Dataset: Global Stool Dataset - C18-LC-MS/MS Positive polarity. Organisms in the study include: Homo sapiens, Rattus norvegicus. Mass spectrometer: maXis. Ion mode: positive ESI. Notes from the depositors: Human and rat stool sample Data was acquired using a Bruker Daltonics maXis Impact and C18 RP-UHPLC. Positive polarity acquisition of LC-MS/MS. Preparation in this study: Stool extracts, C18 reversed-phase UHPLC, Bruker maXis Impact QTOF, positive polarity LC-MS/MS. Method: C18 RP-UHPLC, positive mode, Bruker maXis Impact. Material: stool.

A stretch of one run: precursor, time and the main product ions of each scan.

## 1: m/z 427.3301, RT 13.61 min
427.3244[1.00]
395.3043[0.27]
271.2145[0.25]
311.2060[0.24]
199.1184[0.19]
187.1235[0.19]
184.8905[0.18]
176.9889[0.17]
425.3551[0.17]
344.2389[0.16]
343.2383[0.14]
191.0063[0.13]
183.0527[0.13]
213.1421[0.12]
186.9711[0.12]
218.0362[0.11]
297.1564[0.11]
150.0491[0.11]
196.0352[0.11]
220.1428[0.11]
131.0201[0.10]
385.3173[0.10]
388.9820[0.10]
123.0168[0.10]
118.9850[0.10]
356.2486[0.09]
396.3055[0.09]
418.8795[0.09]

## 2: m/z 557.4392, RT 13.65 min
557.4391[1.00]
148.0106[0.02]
184.8922[0.02]
311.1289[0.02]
555.3906[0.02]
371.0457[0.02]
172.9877[0.02]
224.0022[0.02]
548.9594[0.02]
247.0266[0.02]
469.0645[0.02]
213.0834[0.02]
245.9874[0.02]
356.7623[0.02]
449.4070[0.02]
420.2552[0.02]
96.9588[0.02]
187.0888[0.02]
374.3652[0.02]
159.1230[0.02]
229.9978[0.02]
310.8169[0.02]
353.0252[0.02]
453.9526[0.02]
203.0545[0.02]
101.0667[0.01]
199.1168[0.01]
245.2584[0.01]

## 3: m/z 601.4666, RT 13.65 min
601.4683[1.00]
284.8176[0.07]
190.0257[0.06]
480.1224[0.06]
411.1850[0.06]
412.0722[0.06]
279.1532[0.05]
284.9887[0.05]
415.2782[0.05]
312.1641[0.05]
261.0638[0.05]
323.1066[0.05]
416.1172[0.05]
551.1411[0.05]
127.1111[0.05]
201.8638[0.05]
181.0321[0.04]
555.3490[0.04]
352.1182[0.04]
336.8052[0.04]
376.1595[0.04]
483.3754[0.04]
555.1710[0.04]
335.0965[0.04]
134.0911[0.04]
429.1484[0.04]
432.2506[0.04]
554.0803[0.04]

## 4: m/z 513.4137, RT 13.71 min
513.4122[1.00]
323.2677[0.03]
511.3547[0.03]
398.8169[0.02]
259.1970[0.02]
343.8499[0.02]
436.3397[0.02]
157.0015[0.02]
228.2349[0.02]
327.1647[0.02]
297.2283[0.02]
286.7771[0.02]
258.2774[0.02]
509.1982[0.02]
184.8905[0.02]
364.4290[0.02]
121.0968[0.02]
193.0079[0.02]
315.0933[0.02]
318.7558[0.02]
357.2022[0.02]
189.1392[0.02]
284.9052[0.02]
165.1289[0.02]
249.0775[0.02]
319.8214[0.02]
469.2760[0.02]
107.0868[0.02]

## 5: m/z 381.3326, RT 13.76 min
381.3328[1.00]
109.1037[0.11]
198.2286[0.11]
191.0217[0.10]
246.9704[0.10]
227.0919[0.10]
366.0429[0.10]
181.9184[0.10]
176.9659[0.10]
185.0104[0.10]
291.1694[0.10]
165.1670[0.09]
217.1884[0.09]
164.0983[0.09]
187.0203[0.09]
169.0423[0.09]
191.0958[0.09]
224.8836[0.09]
163.1144[0.09]
349.1702[0.09]
177.0161[0.08]
95.0153[0.08]
145.0439[0.08]
338.3281[0.08]
339.2171[0.08]
107.9647[0.08]
337.1335[0.08]
257.1920[0.08]

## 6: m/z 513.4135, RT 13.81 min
513.4117[1.00]
177.1281[0.11]
286.0063[0.08]
309.8258[0.08]
442.3010[0.08]
175.9940[0.07]
471.2236[0.07]
149.1306[0.07]
189.8722[0.07]
340.8410[0.07]
287.2851[0.07]
109.0997[0.07]
158.9624[0.07]
95.0947[0.06]
179.1035[0.06]
345.1886[0.06]
170.9934[0.06]
300.2719[0.06]
323.2676[0.06]
216.0591[0.06]
228.2375[0.06]
397.0362[0.06]
409.1357[0.06]
210.0965[0.06]
228.1414[0.06]
135.0780[0.06]
184.8954[0.06]
255.2034[0.06]

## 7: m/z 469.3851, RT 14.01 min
469.3892[1.00]
184.8848[0.21]
284.8308[0.19]
209.9035[0.12]
467.5428[0.11]
381.1723[0.11]
257.1059[0.10]
281.1193[0.10]
200.8566[0.10]
301.1982[0.10]
229.1693[0.10]
303.0856[0.10]
189.0596[0.09]
213.0195[0.09]
390.2289[0.09]
435.2543[0.09]
409.2643[0.09]
261.1247[0.09]
349.1960[0.08]
377.1122[0.08]
388.1937[0.08]
191.1122[0.08]
409.2000[0.08]
254.1312[0.08]
399.2172[0.08]
204.8996[0.08]
301.0542[0.08]
466.4828[0.08]

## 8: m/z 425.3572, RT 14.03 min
425.3591[1.00]
173.0033[0.27]
177.0002[0.24]
116.9685[0.18]
197.0102[0.18]
377.2243[0.17]
223.0244[0.15]
167.0345[0.14]
180.9892[0.14]
407.0437[0.14]
423.2942[0.14]
229.0250[0.14]
169.0218[0.13]
422.2542[0.13]
171.0024[0.13]
203.0119[0.13]
272.1207[0.13]
145.0103[0.13]
162.0094[0.12]
164.9780[0.12]
169.0030[0.12]
176.0099[0.12]
245.8907[0.12]
269.1026[0.12]
397.2380[0.12]
158.9986[0.12]
188.9999[0.12]
256.0902[0.12]

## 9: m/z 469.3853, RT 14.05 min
469.3834[1.00]
213.0341[0.13]
176.9870[0.12]
162.9088[0.11]
257.1923[0.11]
168.0380[0.11]
210.0793[0.11]
315.2164[0.11]
285.8181[0.11]
313.0075[0.11]
196.8512[0.10]
373.1584[0.10]
132.9083[0.10]
397.0518[0.10]
466.5004[0.10]
291.9229[0.10]
149.0207[0.10]
200.9525[0.10]
308.2953[0.10]
333.2795[0.09]
141.9934[0.09]
396.2086[0.09]
134.0681[0.09]
200.1081[0.09]
233.9029[0.09]
316.2866[0.09]
411.2050[0.09]
425.3314[0.09]

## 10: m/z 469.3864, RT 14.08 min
469.3866[1.00]
425.0815[0.12]
330.1950[0.11]
173.0766[0.11]
452.2731[0.11]
365.1233[0.10]
375.2432[0.10]
261.1056[0.09]
177.0188[0.09]
178.0544[0.09]
333.3376[0.09]
418.0861[0.09]
427.1536[0.09]
110.0817[0.09]
313.0005[0.09]
256.7715[0.09]
181.9399[0.08]
297.1252[0.08]
345.2331[0.08]
449.2343[0.08]
172.0478[0.08]
342.1891[0.07]
157.0262[0.07]
303.9377[0.07]
175.0224[0.07]
409.1922[0.07]
190.8981[0.07]
385.1686[0.07]

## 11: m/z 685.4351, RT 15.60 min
685.4337[1.00]
335.9373[0.06]
602.7404[0.06]
224.0229[0.05]
384.1158[0.05]
199.1475[0.05]
374.2496[0.05]
415.2902[0.05]
483.2867[0.05]
556.3235[0.04]
548.2607[0.04]
490.3258[0.04]
671.2455[0.04]
327.2396[0.04]
359.2218[0.04]
683.3764[0.04]
355.1270[0.04]
337.0239[0.04]
603.7119[0.04]
553.3410[0.04]
584.1176[0.04]
609.4986[0.03]
389.1931[0.03]
446.1637[0.03]
437.2113[0.03]
194.0279[0.03]
225.0982[0.03]
500.2348[0.03]

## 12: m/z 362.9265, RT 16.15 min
158.9613[1.00]
226.9474[0.61]
227.0406[0.19]
226.9927[0.13]
268.2941[0.12]
263.2583[0.11]
316.9900[0.11]
162.0066[0.11]
159.9664[0.11]
154.0659[0.10]
361.1375[0.10]
195.1229[0.09]
308.0122[0.09]
229.0006[0.09]
90.9787[0.09]
270.0160[0.09]
333.1593[0.09]
215.0083[0.08]
216.0384[0.08]
315.1277[0.08]
147.0181[0.08]
183.9587[0.08]
333.2899[0.08]
167.9836[0.08]
361.1945[0.08]
160.9685[0.08]
208.8850[0.08]
145.0891[0.07]

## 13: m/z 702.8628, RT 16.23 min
226.9507[1.00]
158.9630[0.28]
362.9259[0.18]
430.9172[0.07]
227.9589[0.07]
294.9362[0.07]
352.2183[0.04]
211.9876[0.04]
309.2029[0.04]
90.9823[0.04]
364.9221[0.04]
496.8876[0.04]
620.3913[0.04]
532.8018[0.03]
448.7743[0.03]
298.9653[0.03]
398.2126[0.03]
495.3159[0.03]
373.2269[0.03]
338.9274[0.03]
177.1090[0.03]
699.9207[0.03]
320.8913[0.03]
163.0101[0.03]
371.8189[0.03]
159.9663[0.03]
215.1659[0.03]
301.2160[0.03]
